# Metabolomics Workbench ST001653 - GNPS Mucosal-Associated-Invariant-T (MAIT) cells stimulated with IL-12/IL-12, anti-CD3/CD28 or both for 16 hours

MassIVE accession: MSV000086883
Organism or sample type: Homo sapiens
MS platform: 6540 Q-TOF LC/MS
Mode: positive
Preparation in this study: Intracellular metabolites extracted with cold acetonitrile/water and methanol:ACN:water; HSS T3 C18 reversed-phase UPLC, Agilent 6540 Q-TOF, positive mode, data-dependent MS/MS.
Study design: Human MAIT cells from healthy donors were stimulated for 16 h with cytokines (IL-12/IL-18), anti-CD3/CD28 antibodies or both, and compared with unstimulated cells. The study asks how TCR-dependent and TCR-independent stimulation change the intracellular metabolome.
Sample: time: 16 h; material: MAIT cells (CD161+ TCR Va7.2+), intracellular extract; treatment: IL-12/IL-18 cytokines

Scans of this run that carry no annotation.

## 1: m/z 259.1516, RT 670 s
84.9620(7) / 85.0275(18) / 85.0534(2) / 140.9165(14) / 144.9073(27) / 172.1080(12) / 172.1521(1) / 178.9084(3) / 210.8553(1) / 259.1519(100)

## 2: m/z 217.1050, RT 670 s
86.0976(45) / 136.8507(31) / 136.9302(46) / 137.0714(33) / 158.1523(100) / 158.2061(7) / 161.1334(24) / 197.1378(14) / 217.1027(91)

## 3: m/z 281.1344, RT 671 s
71.0473(100) / 81.0288(85) / 149.0272(54) / 160.9085(41) / 179.8919(43) / 218.9348(61) / 218.9549(55) / 223.0880(57) / 224.9095(47) / 281.1327(51)

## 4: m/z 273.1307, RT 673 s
84.9572(12) / 99.9846(7) / 105.0713(9) / 106.0851(15) / 121.0991(16) / 150.9880(9) / 172.1080(19) / 179.0712(9) / 188.9468(9) / 273.1302(100)

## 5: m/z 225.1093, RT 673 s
88.0391(76) / 96.9390(36) / 111.0623(64) / 112.9880(71) / 123.0081(38) / 124.9908(41) / 153.9093(95) / 159.1137(52) / 179.0659(100) / 197.8811(48)

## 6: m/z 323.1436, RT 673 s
102.9222(37) / 110.0720(46) / 114.0541(82) / 203.0327(31) / 207.0647(30) / 211.0937(47) / 221.1161(32) / 221.9376(34) / 267.1166(24) / 323.1438(100)

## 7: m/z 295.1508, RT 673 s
90.9769(64) / 101.0204(38) / 162.1359(100) / 165.1127(54) / 197.0489(53) / 209.0780(80) / 214.0442(44) / 215.9516(79) / 265.1034(42) / 277.1430(55)

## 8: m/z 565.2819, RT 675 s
86.0944(11) / 217.1062(8) / 288.9248(4) / 367.2566(5) / 372.9761(10) / 411.0212(6) / 430.9619(12) / 479.9921(6) / 537.1024(12) / 565.2836(100)

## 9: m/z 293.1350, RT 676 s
68.9919(57) / 87.0425(85) / 135.0798(67) / 164.9285(100) / 184.1105(91) / 194.8589(76) / 238.1109(56) / 258.8699(74) / 279.0642(49) / 293.1347(74)

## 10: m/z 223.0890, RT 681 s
81.0685(37) / 84.9578(35) / 101.0564(68) / 128.9612(33) / 133.9075(19) / 137.9642(100) / 139.9601(61) / 149.0194(35) / 182.9631(43) / 193.9173(9)

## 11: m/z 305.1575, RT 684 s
65.0382(13) / 82.9452(11) / 155.0636(16) / 191.0407(3) / 195.8977(13) / 221.0132(6) / 258.8414(4) / 279.7387(5) / 297.1968(4) / 305.1572(100)

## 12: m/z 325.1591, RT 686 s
60.0817(53) / 80.9484(100) / 84.0806(53) / 97.0257(49) / 156.0347(41) / 189.0173(52) / 235.1639(29) / 281.0157(63) / 281.0999(30) / 325.1602(82)

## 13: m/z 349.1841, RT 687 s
84.0790(46) / 86.0954(35) / 110.0597(15) / 176.0901(12) / 206.0004(23) / 262.1509(28) / 264.9455(27) / 330.8353(13) / 333.1647(32) / 349.1810(100)

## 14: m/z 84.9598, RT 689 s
60.4402(45) / 81.9363(100)

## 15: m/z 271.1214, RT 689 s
62.9795(51) / 84.9580(100) / 141.9557(20) / 177.0605(34) / 182.9403(55) / 189.1288(47) / 225.0769(22) / 233.0676(44) / 238.1126(42) / 238.9340(25)

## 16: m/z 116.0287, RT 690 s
60.9863(100) / 70.0634(99) / 70.0962(6) / 72.0817(70) / 72.9853(11) / 74.9998(18) / 87.0705(4) / 88.9811(31) / 89.0062(2) / 102.9227(26)

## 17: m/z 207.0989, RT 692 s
126.9473(63) / 126.9901(8) / 130.0809(22) / 137.8831(38) / 165.1125(100) / 165.1638(5) / 165.1849(5) / 191.0312(58) / 207.1002(78)

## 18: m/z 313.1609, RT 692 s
69.0327(100) / 103.1045(40) / 123.0396(47) / 129.0507(43) / 140.1149(79) / 140.1410(47) / 158.9211(33) / 168.9904(47) / 205.0856(32) / 253.8565(44)

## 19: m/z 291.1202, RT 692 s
90.9773(30) / 95.0823(11) / 157.8957(7) / 160.1305(100) / 167.0291(12) / 185.8937(8) / 208.9807(6) / 228.8836(35) / 243.7637(16) / 291.1194(48)

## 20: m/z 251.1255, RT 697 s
69.0725(6) / 97.0285(28) / 97.0860(33) / 116.9603(15) / 164.0667(18) / 167.0344(25) / 193.0825(96) / 204.9009(14) / 211.0269(24) / 251.1219(100)

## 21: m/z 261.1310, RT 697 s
84.0763(3) / 118.0859(6) / 118.1065(1) / 141.0910(11) / 157.8958(15) / 165.9438(6) / 165.9608(1) / 175.0412(16) / 207.0307(11) / 261.1312(100)

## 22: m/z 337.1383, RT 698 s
74.0590(11) / 80.9481(100) / 97.0983(25) / 166.8403(12) / 199.0582(28) / 276.0841(34) / 284.1860(11) / 307.1466(22) / 320.1134(12) / 322.0882(10)

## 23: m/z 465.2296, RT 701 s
129.1006(7) / 322.2114(5) / 364.3765(7) / 367.7995(5) / 388.8399(7) / 394.9879(7) / 399.0923(7) / 422.8650(7) / 449.1688(6) / 465.2294(100)

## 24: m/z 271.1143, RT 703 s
69.0332(24) / 83.0104(18) / 84.9588(100) / 97.0682(19) / 123.0417(31) / 156.8885(27) / 164.9225(16) / 198.1078(61) / 255.1752(21) / 260.9035(17)

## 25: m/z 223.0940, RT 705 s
71.0495(88) / 93.9743(79) / 95.0771(21) / 96.9590(72) / 97.0633(38) / 97.9457(68) / 108.9929(34) / 110.9878(100) / 137.0819(41) / 149.0202(65)

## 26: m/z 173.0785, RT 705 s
64.9270(24) / 85.0764(55) / 85.1030(6) / 90.9020(22) / 92.9023(46) / 96.9609(100) / 97.9626(35) / 132.9003(38) / 132.9732(50) / 148.1106(14)

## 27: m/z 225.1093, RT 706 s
82.0717(61) / 90.9754(100) / 95.0836(25) / 96.9383(94) / 96.9965(77) / 98.9597(41) / 100.9910(61) / 165.1149(15) / 174.0138(59) / 209.1632(44)

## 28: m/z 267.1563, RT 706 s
84.9603(78) / 116.1093(59) / 132.9670(18) / 133.0681(41) / 153.0857(50) / 154.8925(86) / 166.0830(62) / 198.9583(20) / 249.1477(60) / 267.1575(100)

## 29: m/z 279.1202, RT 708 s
83.0488(40) / 96.0404(41) / 137.0580(22) / 152.9985(24) / 191.1026(46) / 193.1153(19) / 214.9444(100) / 222.9194(23) / 252.1461(35) / 279.1198(88)

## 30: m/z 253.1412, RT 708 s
70.0636(100) / 72.0425(94) / 123.0799(58) / 125.0681(80) / 135.0012(92) / 140.9175(75) / 147.1132(63) / 195.0954(62) / 208.1331(52) / 253.1414(63)

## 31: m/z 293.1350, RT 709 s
84.9594(20) / 98.0223(27) / 110.9740(26) / 111.0086(32) / 111.0787(35) / 124.0829(37) / 173.1316(27) / 221.1660(22) / 277.1289(23) / 293.1378(100)

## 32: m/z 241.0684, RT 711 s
84.9598(74) / 94.0638(46) / 104.8512(17) / 107.0477(77) / 113.9076(62) / 140.8954(100) / 172.9485(99) / 174.8764(28) / 197.1133(32) / 222.9122(60)

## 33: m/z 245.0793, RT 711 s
84.9594(100) / 87.0423(48) / 143.0702(55) / 177.0506(92) / 186.9395(62) / 190.9420(27) / 201.1259(60) / 204.0217(58) / 210.1799(98) / 213.1092(90)

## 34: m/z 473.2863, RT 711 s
126.0999(50) / 184.8882(55) / 186.0777(67) / 232.1354(62) / 371.2264(55) / 378.3371(54) / 414.8744(43) / 426.2832(49) / 458.7513(100) / 473.2826(85)

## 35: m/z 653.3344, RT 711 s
110.0703(17) / 188.0912(20) / 264.1014(11) / 423.2964(14) / 529.0015(12) / 568.7000(18) / 582.6724(13) / 594.8109(14) / 617.9936(17) / 653.3333(100)

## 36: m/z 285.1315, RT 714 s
71.0486(100) / 81.0703(51) / 84.9601(75) / 101.0654(100) / 124.1180(52) / 177.0666(75) / 181.0823(53) / 198.8895(51) / 226.9070(53) / 240.9293(37)

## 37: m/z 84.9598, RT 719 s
71.9208(100)

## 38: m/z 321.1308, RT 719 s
113.0468(45) / 113.1059(73) / 131.8711(24) / 145.0167(24) / 177.0860(23) / 190.0532(54) / 202.1065(52) / 226.2507(38) / 280.9567(35) / 321.1305(100)

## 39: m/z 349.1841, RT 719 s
145.0498(33) / 161.9922(25) / 180.0966(27) / 221.0922(45) / 262.9090(36) / 277.0946(35) / 331.1476(40) / 333.1646(31) / 345.1975(26) / 349.1828(100)

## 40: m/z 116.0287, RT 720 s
60.9877(81) / 61.0291(3) / 70.0639(100) / 70.0862(8) / 75.0004(18) / 75.0256(13) / 86.0161(65) / 88.0135(14)

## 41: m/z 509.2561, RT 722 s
64.9759(35) / 177.1115(15) / 250.1084(12) / 416.4713(16) / 418.7821(12) / 420.1628(38) / 440.7320(22) / 479.2600(26) / 482.2421(14) / 509.2576(100)

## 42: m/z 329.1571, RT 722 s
166.0912(65) / 180.0107(100) / 185.0760(58) / 197.0784(82) / 256.8114(97) / 264.8693(57) / 271.0026(68) / 273.0415(67) / 296.0935(75) / 312.8907(63)

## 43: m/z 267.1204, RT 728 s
69.0322(64) / 125.0617(49) / 137.0926(55) / 165.0538(78) / 181.9923(61) / 187.0784(100) / 197.0858(49) / 205.1153(36) / 223.1290(82) / 249.1436(54)

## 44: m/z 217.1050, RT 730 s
109.9775(59) / 118.9225(49) / 144.9072(100) / 146.9333(67) / 149.0951(27) / 184.0309(87) / 193.8351(62) / 207.0827(45) / 213.1023(9)

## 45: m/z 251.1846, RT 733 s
62.9821(50) / 83.0224(84) / 88.0742(55) / 88.9779(100) / 121.0642(39) / 126.9694(59) / 130.9629(43) / 146.9918(87) / 178.9952(53) / 186.9093(80)

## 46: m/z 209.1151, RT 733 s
69.0318(85) / 69.0547(6) / 79.0602(17) / 81.0702(16) / 84.9618(29) / 122.9677(100) / 126.9431(14) / 127.9529(24) / 151.8475(5) / 199.8156(39)

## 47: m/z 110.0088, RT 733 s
66.0185(95) / 66.0492(9) / 68.9817(8) / 84.9367(100) / 84.9769(7) / 94.9903(78)

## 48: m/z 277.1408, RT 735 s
80.9473(100) / 84.9582(53) / 115.0042(36) / 123.0372(24) / 124.9887(21) / 159.0467(58) / 217.1219(16) / 219.0843(42) / 233.0656(48) / 277.1419(83)

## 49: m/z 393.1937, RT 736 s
76.0760(37) / 82.9441(23) / 84.0793(17) / 89.0584(24) / 256.9686(19) / 260.9306(17) / 325.2018(18) / 337.1546(13) / 377.1851(12) / 393.1967(100)

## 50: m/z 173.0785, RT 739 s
70.0645(30) / 85.9427(62) / 85.9682(5) / 90.9019(100) / 101.9395(18) / 101.9649(5) / 111.1066(64) / 132.9039(35) / 149.0263(19)

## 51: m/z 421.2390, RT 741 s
80.9476(69) / 167.1212(21) / 193.9434(23) / 227.1704(28) / 286.8971(46) / 308.9816(22) / 318.2018(47) / 327.0733(18) / 402.8966(24) / 421.2416(100)

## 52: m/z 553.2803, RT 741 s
136.0759(22) / 350.8933(11) / 365.1674(10) / 375.0715(16) / 413.7750(13) / 438.7423(13) / 458.8431(16) / 471.1799(15) / 513.1061(11) / 553.2807(100)

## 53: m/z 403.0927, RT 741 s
164.0893(57) / 188.1623(58) / 198.0212(83) / 244.0526(75) / 285.1046(77) / 331.1079(87) / 332.1064(98) / 338.0690(61) / 362.1013(100) / 403.0893(95)

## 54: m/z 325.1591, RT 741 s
107.0722(77) / 173.9849(48) / 177.0887(57) / 221.0233(81) / 238.1115(76) / 262.8101(72) / 263.1543(71) / 307.1794(100) / 309.1619(73) / 325.1606(61)

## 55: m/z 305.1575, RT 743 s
81.0096(9) / 89.0168(14) / 131.8712(14) / 177.0543(28) / 182.0351(27) / 201.8876(25) / 204.8870(12) / 228.9398(9) / 263.1241(9) / 305.1579(100)

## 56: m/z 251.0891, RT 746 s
95.0837(100) / 99.0042(44) / 123.0992(35) / 160.0717(40) / 177.0486(53) / 190.9410(59) / 192.1344(31) / 197.8906(27) / 205.1163(29) / 251.0862(42)

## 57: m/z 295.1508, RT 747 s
106.0861(39) / 109.0580(28) / 138.0223(19) / 200.9458(27) / 204.0836(43) / 208.0642(17) / 209.1147(19) / 212.9409(25) / 253.1315(21) / 295.1501(100)

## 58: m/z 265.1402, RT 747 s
71.0481(30) / 98.9830(46) / 116.9756(31) / 149.0949(14) / 171.0457(40) / 192.0518(20) / 209.0815(76) / 235.0933(31) / 249.0411(14) / 265.1404(100)

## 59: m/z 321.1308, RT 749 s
80.0227(18) / 105.0668(29) / 123.0405(21) / 145.0460(18) / 181.0821(21) / 191.0680(39) / 213.2068(34) / 291.1606(32) / 305.1593(17) / 321.1302(100)

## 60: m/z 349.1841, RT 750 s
68.0179(16) / 87.0420(13) / 89.0606(35) / 123.1134(15) / 128.0537(18) / 225.1244(14) / 262.8802(14) / 280.0257(18) / 287.0484(12) / 349.1831(100)

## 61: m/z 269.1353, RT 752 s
62.9808(92) / 84.9594(94) / 127.0740(35) / 133.9661(36) / 154.9272(46) / 158.9721(37) / 159.0722(40) / 164.0581(52) / 186.8988(100) / 269.1360(57)

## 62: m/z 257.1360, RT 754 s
95.0307(13) / 123.1158(12) / 154.0067(15) / 165.1504(3) / 165.2143(4) / 193.1153(1) / 209.8366(6) / 231.9342(4) / 243.0861(18) / 257.1347(100)

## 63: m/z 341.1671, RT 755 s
89.0601(100) / 163.0763(22) / 173.0128(48) / 180.0398(35) / 223.1275(23) / 235.1706(19) / 254.8957(42) / 264.8036(24) / 278.7869(36) / 297.2467(33)

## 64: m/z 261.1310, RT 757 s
100.0745(69) / 117.9345(29) / 142.1603(52) / 151.9220(42) / 168.1041(28) / 203.0666(46) / 212.9431(27) / 215.0593(70) / 215.8669(24) / 261.1295(100)

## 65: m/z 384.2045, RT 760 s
80.0223(14) / 81.0687(20) / 102.9675(19) / 156.8884(15) / 195.0381(11) / 214.9165(10) / 253.0602(10) / 279.8407(10) / 289.0320(9) / 384.2025(100)

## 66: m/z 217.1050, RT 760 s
82.9442(44) / 88.0748(62) / 90.9763(40) / 96.9162(100) / 100.0250(77) / 101.0584(40) / 137.1312(51) / 144.1346(54) / 200.1988(82) / 201.0442(71)

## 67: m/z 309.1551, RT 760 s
107.0839(88) / 128.0506(81) / 133.0279(72) / 134.0957(51) / 157.0271(81) / 181.7962(100) / 187.0658(46) / 194.0633(81) / 249.1451(96) / 291.1490(59)

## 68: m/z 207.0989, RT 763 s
81.9506(39) / 83.0142(91) / 85.9611(71) / 95.9410(22) / 109.0633(64) / 127.1210(87) / 135.0787(100) / 135.1032(46) / 135.8672(42) / 181.0519(45)

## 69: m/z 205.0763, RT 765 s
72.0643(25) / 72.0877(3) / 74.0673(57) / 119.0847(100) / 122.9765(46) / 122.9959(6) / 146.0589(33) / 169.0630(15) / 196.0451(31)

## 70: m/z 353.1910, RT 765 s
162.1287(35) / 179.0039(42) / 181.9303(46) / 217.8923(28) / 240.0274(61) / 244.1578(45) / 303.1233(29) / 304.9878(40) / 335.2096(36) / 353.1923(100)

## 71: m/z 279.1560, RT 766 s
66.0052(19) / 80.9466(34) / 119.0852(25) / 136.0595(24) / 168.8569(65) / 219.0669(33) / 233.1122(31) / 233.8541(16) / 263.1244(36) / 279.1548(100)

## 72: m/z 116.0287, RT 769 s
60.9854(82) / 61.0061(8) / 61.0251(6) / 62.9824(100) / 63.0197(3) / 63.9279(41) / 84.0520(2) / 104.0610(97) / 104.0895(7)

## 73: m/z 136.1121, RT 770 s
81.9383(79) / 84.9700(3) / 95.0485(27) / 103.8466(18) / 118.9184(100) / 118.9739(3) / 121.0884(53) / 136.1093(84)

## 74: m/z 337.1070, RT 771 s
124.0802(55) / 209.0463(42) / 227.1810(70) / 234.1831(54) / 244.9027(100) / 249.0665(41) / 268.0464(54) / 279.1174(73) / 280.1585(47) / 300.9295(48)

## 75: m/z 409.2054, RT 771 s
89.0584(100) / 99.0644(51) / 177.0635(99) / 183.0968(67) / 210.0616(74) / 271.7777(63) / 304.9778(45) / 337.1659(75) / 346.8101(56) / 370.8294(48)

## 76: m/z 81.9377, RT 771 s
81.9364(100)

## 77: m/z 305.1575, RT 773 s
72.0817(6) / 100.0460(6) / 117.0820(9) / 181.0156(6) / 192.8622(6) / 202.0201(5) / 206.1517(7) / 275.1251(4) / 290.2104(5) / 305.1559(100)

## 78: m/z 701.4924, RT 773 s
90.9752(7) / 147.0015(8) / 356.0924(3) / 415.7811(7) / 551.6565(3) / 580.7345(3) / 621.0276(2) / 636.3021(4) / 666.7201(2) / 701.4917(100)

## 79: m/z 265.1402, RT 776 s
93.0687(59) / 100.9909(81) / 122.9887(88) / 124.9890(100) / 188.9076(53) / 211.8431(42) / 230.1197(30) / 239.0125(23) / 249.9293(24) / 265.1393(62)

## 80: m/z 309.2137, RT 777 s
73.0641(71) / 126.0518(100) / 160.0691(39) / 184.1714(89) / 195.0970(31) / 206.1500(41) / 223.8412(41) / 251.2083(46) / 277.1380(66) / 279.1565(65)

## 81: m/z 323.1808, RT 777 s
70.0642(61) / 74.0595(78) / 123.0415(100) / 162.0750(50) / 169.0452(66) / 207.1009(42) / 233.0703(71) / 253.8311(81) / 295.1520(50) / 323.1840(81)

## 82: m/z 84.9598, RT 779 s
62.4190(16) / 71.7992(86) / 79.9421(100)

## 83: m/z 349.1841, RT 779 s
90.9760(16) / 140.1059(18) / 182.8913(15) / 204.0902(10) / 221.9131(10) / 237.1070(12) / 240.8436(17) / 260.8353(14) / 291.2009(13) / 349.1837(100)

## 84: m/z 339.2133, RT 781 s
90.9777(26) / 94.0372(14) / 100.1107(16) / 103.9583(18) / 122.0309(24) / 123.1149(17) / 140.1445(27) / 267.9504(14) / 321.2013(32) / 339.2147(100)

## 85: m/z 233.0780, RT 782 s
69.0327(100) / 88.0749(40) / 105.0117(51) / 107.0872(20) / 128.0640(8) / 139.0046(35) / 155.0202(78) / 186.1826(19) / 188.9639(80) / 192.1709(31)

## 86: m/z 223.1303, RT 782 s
78.0269(13) / 81.0678(22) / 107.0864(9) / 135.8660(22) / 136.9840(32) / 137.0905(14) / 137.9635(100) / 138.0038(5) / 149.0222(87) / 167.1260(58)

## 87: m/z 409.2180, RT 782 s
80.9468(13) / 89.0612(17) / 202.1077(19) / 214.9189(18) / 278.0667(14) / 279.1167(14) / 283.1506(18) / 284.7981(23) / 324.1864(19) / 409.2222(100)

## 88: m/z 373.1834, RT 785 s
187.0750(11) / 200.1239(10) / 251.2026(5) / 308.8559(13) / 311.1848(12) / 311.8292(10) / 337.1360(9) / 337.7852(6) / 358.2137(16) / 373.1832(100)

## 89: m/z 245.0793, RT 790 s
70.0280(92) / 74.9452(11) / 82.9436(100) / 82.9838(7) / 111.0092(72) / 127.9905(98) / 154.9025(37) / 166.0929(11) / 200.8927(39) / 200.9292(5)

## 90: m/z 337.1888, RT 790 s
80.9457(71) / 191.1027(55) / 208.1030(81) / 223.0941(64) / 233.8566(80) / 261.1420(60) / 275.1602(100) / 291.1528(56) / 319.0921(69) / 321.2002(64)

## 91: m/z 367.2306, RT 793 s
176.1429(35) / 183.1016(19) / 190.0857(100) / 217.1064(20) / 262.1605(28) / 265.0749(35) / 269.1813(22) / 281.8636(22) / 294.1797(28) / 310.1371(21)

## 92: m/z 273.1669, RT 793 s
62.9812(20) / 69.0687(74) / 90.9745(44) / 106.0856(72) / 133.9070(43) / 134.0937(100) / 158.8878(95) / 165.0564(16) / 218.1197(52) / 258.2378(45)

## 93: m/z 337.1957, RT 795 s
88.0735(16) / 110.0352(16) / 111.0044(36) / 124.0446(20) / 181.0649(33) / 229.9404(15) / 249.1038(25) / 279.1517(27) / 283.1675(12) / 337.1958(100)

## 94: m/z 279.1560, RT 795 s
84.9578(97) / 124.1187(83) / 145.0181(76) / 149.9041(100) / 164.8874(44) / 177.0905(54) / 192.8854(27) / 198.9360(76) / 216.9355(29) / 279.1520(69)

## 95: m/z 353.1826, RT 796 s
114.0538(21) / 180.8719(18) / 181.0820(31) / 182.0003(16) / 189.8817(59) / 194.0919(16) / 261.1389(15) / 268.0914(17) / 281.1716(16) / 353.1861(100)

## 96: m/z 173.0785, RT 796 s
72.9390(81) / 74.9285(37) / 83.0488(100) / 83.0852(7) / 90.9036(76) / 90.9367(5) / 92.9016(38) / 96.9606(83) / 101.9393(27) / 132.9026(21)

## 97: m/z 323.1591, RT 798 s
123.0403(76) / 135.0761(100) / 167.0351(78) / 170.9247(36) / 195.9137(63) / 225.0722(59) / 235.8731(38) / 249.1517(38) / 263.1233(35) / 277.0956(35)

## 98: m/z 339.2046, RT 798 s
90.9758(100) / 123.0467(48) / 139.0130(47) / 144.1635(44) / 195.8861(99) / 253.1423(77) / 271.1668(87) / 276.1619(57) / 280.8307(83) / 299.1989(87)

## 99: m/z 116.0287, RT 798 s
60.9858(55) / 61.0115(3) / 62.9825(100) / 63.0269(4) / 72.0781(18) / 74.9300(21)

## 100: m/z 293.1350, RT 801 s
84.9586(41) / 139.0096(67) / 140.9015(100) / 151.0699(64) / 166.8777(68) / 177.8577(32) / 179.8254(81) / 258.2383(38) / 277.1733(35) / 293.1318(80)

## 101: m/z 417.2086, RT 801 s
80.0603(22) / 108.0457(29) / 114.0548(21) / 243.8085(24) / 294.2127(30) / 300.9116(16) / 326.0246(31) / 355.1867(32) / 363.1475(16) / 417.2055(100)

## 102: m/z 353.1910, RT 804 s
90.9765(62) / 109.0224(43) / 123.0424(57) / 158.9626(58) / 210.1103(47) / 237.1104(69) / 238.0991(60) / 238.1161(49) / 256.1563(47) / 353.1909(100)

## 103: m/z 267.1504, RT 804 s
80.9462(18) / 122.0388(100) / 132.0724(29) / 168.1167(20) / 195.9014(26) / 209.1124(23) / 210.0775(23) / 250.1440(21) / 253.1417(65) / 267.1537(79)

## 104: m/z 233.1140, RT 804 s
84.9593(39) / 109.0612(10) / 129.0899(91) / 135.0492(7) / 146.0178(13) / 155.0746(49) / 193.0851(17) / 201.1629(20) / 201.8855(100) / 208.1344(21)

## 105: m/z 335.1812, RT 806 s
90.9773(25) / 136.0639(36) / 149.0189(57) / 166.0342(18) / 168.0727(34) / 305.1644(43) / 305.8346(25) / 317.1307(29) / 319.8415(19) / 335.1812(100)

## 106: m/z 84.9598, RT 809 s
77.0592(100)

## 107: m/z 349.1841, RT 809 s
82.9432(6) / 133.0997(7) / 181.0834(5) / 212.0361(10) / 242.9424(16) / 272.8791(7) / 288.1521(8) / 291.1208(10) / 305.0136(6) / 349.1827(100)

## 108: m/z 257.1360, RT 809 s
62.0600(100) / 72.0787(76) / 84.9598(58) / 116.9606(62) / 156.8881(45) / 166.0710(58) / 202.9896(49) / 214.1127(59) / 216.1152(53) / 257.1367(47)

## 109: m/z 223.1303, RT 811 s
71.0474(62) / 83.0487(59) / 99.9443(24) / 113.0609(34) / 119.0842(100) / 119.1295(10) / 152.9775(38) / 156.8885(83) / 163.9210(38) / 165.0509(97)

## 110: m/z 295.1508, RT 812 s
80.9470(60) / 84.0792(93) / 90.9744(51) / 95.0844(100) / 109.0664(40) / 140.9151(54) / 141.9591(46) / 203.0003(58) / 219.8880(57) / 295.1494(44)

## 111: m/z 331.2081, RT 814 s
69.0686(7) / 70.0344(6) / 90.9752(3) / 93.0691(3) / 131.0879(6) / 139.0376(11) / 254.9446(5) / 285.8142(9) / 292.8839(3) / 331.2083(100)

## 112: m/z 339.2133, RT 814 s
210.0577(21) / 212.9263(16) / 222.1429(23) / 224.9730(15) / 226.9083(13) / 251.1585(23) / 254.8217(13) / 265.0603(13) / 310.8582(18) / 339.2140(100)

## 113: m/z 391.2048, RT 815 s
149.0536(46) / 183.0155(49) / 216.1252(54) / 235.1315(98) / 263.8875(73) / 289.1321(57) / 303.1519(46) / 319.1192(67) / 374.2341(49) / 391.2031(100)

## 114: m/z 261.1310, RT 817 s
70.0733(25) / 83.0589(34) / 88.9521(44) / 139.0374(21) / 155.0697(15) / 175.0983(19) / 177.1283(30) / 244.2246(24) / 245.0658(20) / 261.1313(100)

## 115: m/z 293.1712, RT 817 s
84.9605(47) / 87.0436(22) / 105.0718(18) / 113.0319(29) / 155.1063(43) / 179.8831(53) / 181.0804(39) / 205.0862(27) / 263.1291(23) / 293.1709(100)

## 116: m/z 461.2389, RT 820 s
158.9642(19) / 235.0332(15) / 257.0764(13) / 257.1098(10) / 333.7510(13) / 356.9263(12) / 358.7283(12) / 366.8106(13) / 395.0816(16) / 461.2345(100)

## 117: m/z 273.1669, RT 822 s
116.0686(18) / 135.0007(22) / 136.9286(13) / 147.0633(37) / 147.1015(27) / 148.0734(30) / 156.8922(24) / 157.8950(32) / 164.0761(20) / 273.1657(100)

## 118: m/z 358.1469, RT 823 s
69.0317(100) / 80.9473(91) / 97.0995(59) / 151.0042(61) / 211.0541(61) / 243.0323(30) / 255.0815(36) / 298.8271(33) / 311.1467(85) / 313.1205(72)
